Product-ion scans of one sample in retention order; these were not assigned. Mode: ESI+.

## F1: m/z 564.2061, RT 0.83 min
242.0434(59) / 328.1183(40) / 431.1720(38) / 435.1663(64) / 447.1680(188) / 449.1815(36) / 475.1616(77) / 493.1707(189) / 546.2018(95) / 564.2097(999)

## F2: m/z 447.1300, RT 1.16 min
188.0705(191) / 189.0743(179) / 192.0327(68) / 226.1264(57) / 243.0440(60) / 261.0545(999) / 279.0648(268) / 402.1122(87) / 430.1090(123) / 447.1340(170)

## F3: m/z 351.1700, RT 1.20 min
83.0600(37) / 90.9764(39) / 110.0713(999) / 155.0928(106) / 193.8547(26) / 249.0990(57) / 261.0535(56) / 266.1248(45) / 305.1365(36) / 351.1705(287)

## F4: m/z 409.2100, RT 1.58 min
86.0963(25) / 138.0527(40) / 199.0687(133) / 252.0950(79) / 266.1113(63) / 296.1212(451) / 308.1574(46) / 365.1808(29) / 379.1947(33) / 409.2059(999)

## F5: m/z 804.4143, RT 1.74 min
138.0523(62) / 235.0701(40) / 237.1212(142) / 263.0641(61) / 281.0747(52) / 350.2056(175) / 378.1266(162) / 477.1958(999)

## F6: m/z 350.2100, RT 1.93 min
86.0966(137) / 138.0526(204) / 140.0681(357) / 173.1284(219) / 205.0945(141) / 233.0896(371) / 237.1209(375) / 251.1001(999) / 253.1519(176) / 350.2064(991)

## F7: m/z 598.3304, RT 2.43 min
291.1426(38) / 373.1922(28) / 388.1956(100) / 455.2737(102) / 469.2437(24) / 470.2445(78) / 501.2791(168) / 553.2819(69) / 581.2781(24) / 598.3281(999)

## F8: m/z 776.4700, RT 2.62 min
110.0714(963) / 178.1338(311) / 183.1492(999) / 211.1441(923) / 223.1556(739) / 251.1503(829) / 316.1866(845) / 461.2894(189) / 526.3224(376) / 776.4706(519)

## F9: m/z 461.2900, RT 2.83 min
86.0965(47) / 110.0713(999) / 138.0662(80) / 178.1338(237) / 183.1492(57) / 206.1292(74) / 223.1554(604) / 251.1501(818) / 433.2925(47) / 461.2867(129)

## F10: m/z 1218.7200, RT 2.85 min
110.0713(262) / 178.1338(57) / 183.1489(90) / 211.1445(51) / 223.1560(292) / 229.1546(999) / 251.1504(490) / 439.2913(236) / 461.2880(55) / 689.4344(599)

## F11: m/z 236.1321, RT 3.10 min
120.0808(999) / 159.0652(258) / 166.0863(526) / 190.1220(25)

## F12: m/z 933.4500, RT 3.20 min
273.1178(129) / 290.8424(24) / 427.1943(157) / 501.2469(37) / 655.3190(95) / 933.4456(999)

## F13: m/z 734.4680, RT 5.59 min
124.9375(158) / 167.9799(483) / 184.0735(852) / 185.0775(169) / 185.9902(143) / 186.0779(87) / 413.2056(195) / 415.2228(91) / 478.2276(122) / 734.4711(999)

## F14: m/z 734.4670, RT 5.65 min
124.9379(145) / 167.9798(350) / 184.0734(460) / 185.0763(92) / 185.9907(117) / 413.2062(181) / 415.2224(84) / 435.1876(85) / 478.2307(108) / 734.4708(999)

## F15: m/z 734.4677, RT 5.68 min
124.9377(136) / 167.9797(432) / 184.0733(405) / 185.0763(91) / 185.9902(134) / 413.2073(179) / 415.2228(85) / 435.1889(95) / 478.2311(116) / 734.4707(999)

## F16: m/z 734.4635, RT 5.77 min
124.9377(135) / 167.9798(336) / 184.0734(247) / 185.9906(136) / 299.1933(56) / 413.2065(140) / 415.2224(108) / 435.1882(62) / 478.2300(108) / 734.4706(999)

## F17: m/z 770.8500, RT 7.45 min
90.9766(335) / 158.9641(428) / 195.0031(24) / 205.2392(22) / 226.2009(22) / 226.9516(999) / 362.9261(184) / 430.9155(134) / 611.3877(26)

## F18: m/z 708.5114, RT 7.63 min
200.9532(157) / 327.0795(100) / 336.9266(85) / 383.1421(296) / 439.2030(511) / 495.2658(999) / 535.9485(26) / 551.3274(415) / 607.3907(490) / 663.4542(311)

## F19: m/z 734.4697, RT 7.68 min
124.9377(146) / 167.9799(337) / 184.0736(135) / 185.9904(92) / 301.2111(58) / 413.2065(159) / 415.2224(74) / 435.1888(90) / 478.2309(100) / 734.4714(999)

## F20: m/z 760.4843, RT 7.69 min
124.9377(142) / 167.9798(331) / 185.9906(113) / 216.9226(83) / 226.9518(114) / 327.2278(82) / 413.2063(128) / 435.1882(76) / 478.2299(85) / 760.4871(999)

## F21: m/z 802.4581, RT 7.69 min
124.9376(85) / 167.9798(323) / 185.9901(78) / 200.9527(51) / 301.2108(39) / 413.2070(147) / 415.2226(68) / 435.1889(82) / 478.2322(88) / 734.4716(999)

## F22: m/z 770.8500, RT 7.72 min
90.9767(339) / 158.9642(471) / 226.9517(999) / 294.9387(42) / 362.9267(225) / 430.9134(92)

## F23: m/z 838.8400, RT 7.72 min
90.9767(232) / 158.9642(409) / 226.9517(999) / 294.9394(56) / 362.9265(260) / 430.9141(213) / 498.9018(20)

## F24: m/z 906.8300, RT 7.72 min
90.9767(276) / 158.9642(395) / 226.9518(999) / 362.9266(263) / 430.9154(220)

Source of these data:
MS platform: Q Exactive
Preparation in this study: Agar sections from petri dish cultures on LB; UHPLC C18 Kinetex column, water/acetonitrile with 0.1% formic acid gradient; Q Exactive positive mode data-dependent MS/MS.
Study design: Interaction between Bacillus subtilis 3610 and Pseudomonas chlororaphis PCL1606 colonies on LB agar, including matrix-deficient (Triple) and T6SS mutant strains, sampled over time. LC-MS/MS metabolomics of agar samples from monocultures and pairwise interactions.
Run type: medium control
Medium: LB agar
Study: Pseud Bac timecourse 2
